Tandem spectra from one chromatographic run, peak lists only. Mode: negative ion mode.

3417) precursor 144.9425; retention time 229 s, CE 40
```text
(94.881,100),
(107.105,80),
(51.032,76),
(87.074,74),
(107.097,73),
(116.903,71),
(115.954,69),
(87.067,67),
(122.890,67),
(57.962,67),
(141.842,66),
(60.003,65),
(109.031,65),
(81.869,64)
```

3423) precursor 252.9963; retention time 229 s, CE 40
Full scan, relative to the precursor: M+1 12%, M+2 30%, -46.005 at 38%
```text
(206.993,100),
(163.002,95),
(119.011,47),
(252.997,32),
(217.151,28),
(145.884,25),
(145.010,24),
(99.108,23),
(164.880,22),
(51.009,21)
```

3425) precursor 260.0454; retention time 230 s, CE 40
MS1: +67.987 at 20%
```text
(215.080,100),
(260.046,59),
(130.087,38),
(232.052,16),
(230.037,14),
(54.954,8),
(147.941,8),
(89.914,7)
```

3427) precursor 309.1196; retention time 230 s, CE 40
```text
(309.121,100),
(146.082,55),
(300.982,47),
(138.902,30),
(301.016,28),
(216.926,25),
(253.844,24),
(264.062,24),
(150.893,24)
```

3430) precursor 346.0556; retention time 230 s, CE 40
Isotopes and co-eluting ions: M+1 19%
```text
(78.959,100),
(300.998,31),
(277.106,29),
(219.862,25),
(100.022,25),
(65.905,22)
```

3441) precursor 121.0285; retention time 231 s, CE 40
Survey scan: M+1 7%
```text
(121.028,100),
(68.014,6),
(65.956,6)
```

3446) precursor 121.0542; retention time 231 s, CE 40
```text
(78.855,100),
(52.567,88)
```

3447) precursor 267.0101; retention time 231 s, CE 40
```text
(135.030,100),
(215.073,72),
(151.027,17),
(215.098,12),
(198.939,11),
(170.943,9),
(119.952,8),
(242.297,7),
(88.927,6),
(103.930,6)
```

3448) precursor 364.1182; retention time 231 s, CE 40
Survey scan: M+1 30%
```text
(300.992,100),
(215.079,82),
(220.757,52),
(215.061,51)
```

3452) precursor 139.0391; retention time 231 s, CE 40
```text
(62.473,100),
(55.445,40),
(87.320,39)
```

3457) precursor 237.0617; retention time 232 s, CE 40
```text
(103.920,100),
(152.996,99),
(60.953,78),
(69.907,74)
```

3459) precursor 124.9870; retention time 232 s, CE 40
```text
(62.410,100),
(53.944,57),
(58.670,55),
(63.400,54)
```

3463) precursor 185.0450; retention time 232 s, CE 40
```text
(156.894,100),
(140.899,86),
(156.955,70),
(140.962,56),
(116.929,46),
(140.945,32),
(185.047,18),
(141.092,18),
(117.055,17),
(149.829,17),
(103.888,15),
(100.014,15),
(89.079,14)
```

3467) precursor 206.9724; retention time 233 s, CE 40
```text
(162.982,100),
(118.992,63),
(206.972,48),
(161.045,15),
(75.002,14)
```

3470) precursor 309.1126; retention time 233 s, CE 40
```text
(217.850,100),
(146.083,43),
(301.000,28),
(270.959,17),
(201.956,17)
```

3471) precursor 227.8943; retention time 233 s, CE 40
```text
(215.960,100),
(62.392,19),
(102.077,12),
(54.348,10),
(159.980,10),
(75.513,9),
(151.779,9)
```

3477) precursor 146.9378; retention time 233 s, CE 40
```text
(62.382,100),
(123.829,70),
(109.948,69),
(50.660,67),
(94.411,66),
(76.919,65),
(59.703,54)
```

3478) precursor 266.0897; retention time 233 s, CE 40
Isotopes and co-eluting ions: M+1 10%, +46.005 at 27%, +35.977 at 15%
```text
(150.041,100),
(266.090,85),
(219.845,39),
(218.068,33),
(219.986,26),
(133.016,24),
(218.094,17),
(237.997,14),
(176.059,14),
(130.087,13),
(192.789,8),
(89.024,7),
(215.882,7),
(250.838,6)
```

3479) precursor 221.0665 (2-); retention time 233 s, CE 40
```text
(192.928,100),
(218.618,77),
(174.920,46),
(153.018,30),
(300.985,25),
(221.067,24),
(202.917,21),
(158.924,20),
(101.024,18),
(62.367,18),
(72.618,16),
(176.935,15),
(71.013,14),
(150.228,14)
```

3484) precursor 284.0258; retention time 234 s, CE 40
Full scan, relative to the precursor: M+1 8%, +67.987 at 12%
```text
(216.829,100),
(256.031,92),
(114.952,35),
(142.947,30),
(98.956,26),
(65.994,13),
(88.060,12),
(172.149,12),
(59.091,11)
```

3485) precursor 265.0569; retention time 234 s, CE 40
```text
(59.013,100),
(216.807,78),
(89.024,73),
(112.985,69),
(152.895,63),
(110.908,56),
(71.013,55),
(85.028,54),
(81.104,50)
```

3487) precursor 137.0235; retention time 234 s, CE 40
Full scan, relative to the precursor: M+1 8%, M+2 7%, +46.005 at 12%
```text
(62.387,100),
(62.384,98),
(55.028,98),
(52.812,95),
(63.067,94)
```

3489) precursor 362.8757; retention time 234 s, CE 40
```text
(217.519,100),
(300.983,18),
(91.359,13),
(65.386,13),
(104.064,12),
(141.325,12),
(59.220,11),
(81.908,11)
```

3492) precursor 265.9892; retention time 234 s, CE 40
```text
(150.041,100),
(219.845,42),
(133.016,28),
(219.985,22),
(130.088,16),
(181.835,10),
(134.047,10)
```

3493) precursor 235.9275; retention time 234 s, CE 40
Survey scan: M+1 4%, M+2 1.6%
```text
(132.991,100),
(152.997,86),
(103.920,73),
(173.006,67),
(222.832,66),
(190.982,61)
```

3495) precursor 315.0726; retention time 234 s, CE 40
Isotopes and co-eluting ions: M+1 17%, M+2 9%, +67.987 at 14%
```text
(315.073,100),
(108.022,46),
(152.013,45),
(300.999,27),
(153.020,20),
(135.854,15),
(111.008,14)
```

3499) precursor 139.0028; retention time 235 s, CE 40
```text
(62.382,100),
(64.273,87),
(132.365,86),
(72.349,83),
(58.967,82),
(66.967,80),
(74.124,74),
(51.222,73)
```

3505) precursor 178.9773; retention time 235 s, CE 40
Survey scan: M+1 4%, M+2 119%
```text
(134.987,100),
(90.997,39),
(178.979,32),
(150.954,9),
(59.013,5),
(89.024,4),
(71.013,4)
```

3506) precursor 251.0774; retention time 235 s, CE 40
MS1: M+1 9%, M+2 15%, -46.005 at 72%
```text
(251.079,100),
(217.173,56),
(59.013,51),
(125.881,46),
(71.013,42),
(77.904,40)
```

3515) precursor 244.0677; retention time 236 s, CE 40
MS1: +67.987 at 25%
```text
(214.989,100),
(214.962,59),
(216.075,55),
(244.071,49),
(175.960,20),
(159.010,17),
(214.059,15),
(98.038,15),
(77.001,12),
(51.963,10)
```

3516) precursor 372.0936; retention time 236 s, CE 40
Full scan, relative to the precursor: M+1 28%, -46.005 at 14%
```text
(300.979,100),
(122.025,63),
(249.064,47),
(93.877,40),
(145.821,36)
```

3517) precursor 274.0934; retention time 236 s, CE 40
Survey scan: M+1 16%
```text
(221.593,100),
(221.615,45),
(212.094,42),
(216.587,35),
(216.530,34),
(184.030,32),
(156.345,32),
(76.238,30),
(60.032,28)
```

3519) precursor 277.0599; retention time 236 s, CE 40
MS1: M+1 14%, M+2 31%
```text
(214.881,100),
(214.907,47),
(231.018,16),
(249.029,13),
(187.026,13)
```

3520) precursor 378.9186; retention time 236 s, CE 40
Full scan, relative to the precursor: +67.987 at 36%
```text
(174.958,100),
(220.256,92),
(146.962,40),
(242.947,35),
(84.000,24),
(208.159,23),
(53.046,21)
```

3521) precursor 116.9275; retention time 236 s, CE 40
```text
(116.929,100),
(62.392,44),
(94.766,33),
(113.690,33),
(69.975,27)
```

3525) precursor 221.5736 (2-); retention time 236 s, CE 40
```text
(192.928,100),
(217.689,56),
(174.920,36),
(217.715,35),
(202.914,23),
(300.997,21),
(153.018,20),
(163.384,16),
(103.920,15),
(92.995,15),
(123.042,14),
(62.376,14),
(210.392,14),
(151.180,14)
```

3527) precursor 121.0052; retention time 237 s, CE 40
```text
(62.446,100),
(62.672,42),
(59.507,41),
(50.684,39),
(54.148,39)
```

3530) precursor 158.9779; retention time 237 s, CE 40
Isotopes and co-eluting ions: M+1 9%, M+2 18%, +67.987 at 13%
```text
(130.983,100),
(102.988,35),
(86.993,9),
(114.988,7),
(68.994,6),
(158.980,6),
(92.995,5)
```

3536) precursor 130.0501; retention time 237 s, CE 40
```text
(79.826,100),
(91.467,100),
(117.724,99),
(81.660,94),
(59.389,88),
(59.720,87),
(112.253,85),
(90.278,83)
```

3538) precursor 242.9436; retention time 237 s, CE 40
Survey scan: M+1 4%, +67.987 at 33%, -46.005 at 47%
```text
(174.955,100),
(146.960,76),
(118.965,16)
```

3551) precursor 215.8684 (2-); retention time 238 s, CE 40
```text
(125.874,100),
(301.010,69),
(157.864,66),
(300.969,56),
(62.465,35),
(62.468,24),
(260.418,23),
(424.047,23),
(305.597,22),
(100.605,22),
(159.156,21),
(148.898,20),
(60.916,20),
(103.444,19)
```

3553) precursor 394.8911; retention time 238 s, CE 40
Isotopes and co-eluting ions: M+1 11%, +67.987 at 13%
```text
(190.930,100),
(300.972,91),
(301.013,91),
(146.939,73),
(102.949,69),
(61.015,38),
(53.965,37)
```

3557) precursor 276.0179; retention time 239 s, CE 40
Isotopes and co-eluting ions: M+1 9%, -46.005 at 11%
```text
(186.022,100),
(215.031,73),
(248.023,65),
(215.057,27),
(230.015,23),
(232.030,22),
(102.948,18),
(181.898,17),
(204.035,12),
(229.878,11),
(103.920,10),
(190.860,10),
(121.021,8)
```

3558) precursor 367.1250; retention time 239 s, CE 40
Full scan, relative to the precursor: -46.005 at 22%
```text
(215.059,100),
(367.128,94),
(214.997,71),
(82.015,62),
(344.138,56)
```

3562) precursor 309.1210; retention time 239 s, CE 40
```text
(300.989,100),
(146.083,74),
(59.013,58),
(104.954,36),
(262.730,36),
(268.979,34),
(234.831,30)
```

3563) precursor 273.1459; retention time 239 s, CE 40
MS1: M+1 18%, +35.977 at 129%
```text
(216.818,100),
(267.013,14),
(204.892,13),
(92.995,13),
(77.040,13),
(142.992,11),
(146.156,11),
(74.947,10)
```

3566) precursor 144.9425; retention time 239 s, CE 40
```text
(62.390,100),
(119.711,58),
(98.476,56),
(66.606,55),
(73.830,51)
```

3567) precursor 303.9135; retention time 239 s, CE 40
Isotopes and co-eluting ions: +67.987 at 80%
```text
(217.760,100),
(300.990,29),
(142.949,16),
(241.288,15),
(243.748,15),
(101.907,14),
(240.083,14),
(79.990,13)
```

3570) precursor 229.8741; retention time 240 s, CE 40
```text
(181.897,100),
(99.925,40),
(186.024,32),
(217.790,25),
(102.948,22),
(185.928,21),
(96.959,20),
(143.124,19),
(115.921,19)
```

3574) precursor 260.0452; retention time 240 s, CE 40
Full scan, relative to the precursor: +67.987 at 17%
```text
(260.045,100),
(130.088,50),
(216.938,26),
(97.983,21),
(185.993,21),
(216.998,19)
```

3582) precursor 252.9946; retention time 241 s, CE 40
```text
(252.998,100),
(148.195,87),
(217.105,79),
(106.910,78)
```

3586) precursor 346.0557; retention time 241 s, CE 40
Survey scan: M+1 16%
```text
(78.959,100),
(300.984,43),
(96.968,35),
(277.255,32),
(175.870,29),
(51.023,29),
(57.018,27)
```

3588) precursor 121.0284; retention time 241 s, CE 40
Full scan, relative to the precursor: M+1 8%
```text
(121.028,100),
(62.401,10),
(61.513,5)
```

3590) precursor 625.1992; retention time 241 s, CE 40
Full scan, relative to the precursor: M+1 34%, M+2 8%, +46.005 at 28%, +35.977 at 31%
```text
(221.598,100),
(300.983,52),
(108.727,37),
(62.424,35),
(221.577,34),
(50.983,34),
(63.220,32),
(160.843,32),
(224.449,31),
(78.417,31)
```

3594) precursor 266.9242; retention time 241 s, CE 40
```text
(135.030,100),
(151.026,7),
(216.793,6),
(142.947,5),
(151.046,4),
(176.089,4)
```

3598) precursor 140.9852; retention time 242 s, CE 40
```text
(62.392,100),
(108.988,49),
(51.838,48),
(128.746,43),
(130.088,41)
```

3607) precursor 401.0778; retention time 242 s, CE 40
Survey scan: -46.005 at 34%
```text
(135.031,100),
(300.997,80),
(102.986,59),
(70.915,51)
```

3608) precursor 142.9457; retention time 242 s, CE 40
```text
(62.432,100),
(89.107,53),
(139.123,51)
```

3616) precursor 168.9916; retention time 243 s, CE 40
```text
(168.992,100),
(97.030,51),
(125.025,49),
(148.987,46),
(124.959,41),
(120.991,37),
(124.885,33),
(125.060,30),
(112.956,29),
(140.925,28),
(96.961,28),
(140.952,26)
```

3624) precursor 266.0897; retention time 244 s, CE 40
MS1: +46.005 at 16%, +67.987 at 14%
```text
(150.041,100),
(266.090,90),
(219.845,51),
(133.016,23),
(176.058,16),
(126.031,9),
(118.875,9),
(108.020,9),
(205.152,7),
(216.804,7),
(116.907,6)
```

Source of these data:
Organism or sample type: Triticum aestivum
Instrument: Thermo Q Exactive HF-X Orbitrap
Study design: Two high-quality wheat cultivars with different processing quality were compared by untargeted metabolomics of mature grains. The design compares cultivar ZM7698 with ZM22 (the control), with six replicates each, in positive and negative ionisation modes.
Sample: strain: Zhengmai 7698; method: negative polarity, C18; material: grain; extract: 80% methanol; chromatography: Reversed phase; Thermo Hypersil GOLD C18 (100 x 2.1mm, 1.9um)
Dataset: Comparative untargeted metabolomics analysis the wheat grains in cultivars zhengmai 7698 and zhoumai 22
